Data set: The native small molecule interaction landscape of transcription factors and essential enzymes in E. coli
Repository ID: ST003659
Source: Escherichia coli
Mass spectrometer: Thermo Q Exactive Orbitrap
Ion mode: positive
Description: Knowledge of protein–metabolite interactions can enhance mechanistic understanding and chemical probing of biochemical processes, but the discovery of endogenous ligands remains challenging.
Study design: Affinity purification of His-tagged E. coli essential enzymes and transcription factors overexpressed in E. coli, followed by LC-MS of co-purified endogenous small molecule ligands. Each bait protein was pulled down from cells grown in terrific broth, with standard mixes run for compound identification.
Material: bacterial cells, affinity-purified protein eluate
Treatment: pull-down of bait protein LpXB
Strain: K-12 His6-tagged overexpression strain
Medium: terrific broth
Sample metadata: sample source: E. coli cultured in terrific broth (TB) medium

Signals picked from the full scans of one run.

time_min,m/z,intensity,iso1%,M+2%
8.27,584.472,6.2e5,-,-
8.27,540.446,4.7e5,-,-
8.27,142.158,3.3e5,-,-
8.29,118.090,6.1e5,-,-
8.29,836.607,4.7e5,-,-
8.29,808.575,1.8e5,-,-
8.29,390.285,1.3e5,-,-
8.31,704.529,9.0e5,61,-
8.31,748.555,7.6e5,55,-
8.31,792.581,5.6e5,-,-
8.31,297.216,1.8e5,-,-
8.31,146.153,1.7e5,-,-
8.31,518.406,1.6e5,-,-
8.31,123.091,1.5e5,-,-
8.33,660.503,7.5e5,35,-
8.33,720.523,5.0e5,-,-
8.33,298.346,4.9e5,-,-
8.33,676.498,4.9e5,52,-
8.33,405.277,2.8e5,-,-
8.33,118.083,1.2e5,-,-
8.35,532.421,2.7e5,-,-
8.35,186.221,1.6e5,-,-
8.35,617.481,1.4e5,-,-
8.37,548.289,2.0e6,-,-
8.37,1412.912,3.2e5,-,-
8.39,1176.787,3.6e6,64,-
8.39,1220.813,2.8e6,70,-
8.39,1192.781,2.5e6,64,28
8.39,1236.807,1.7e6,72,28
8.39,1264.839,1.6e6,-,-
8.39,824.577,1.3e6,48,-
8.39,1309.887,1.2e6,71,27
8.39,1280.833,1.1e6,87,-
8.39,1308.866,1.1e6,-,-
8.39,1352.891,8.6e5,-,-
8.39,1353.916,8.4e5,81,40
8.39,1324.859,7.6e5,90,-
8.39,1397.944,5.5e5,105,-
8.39,1368.887,4.8e5,105,-
8.39,1441.970,4.1e5,84,-
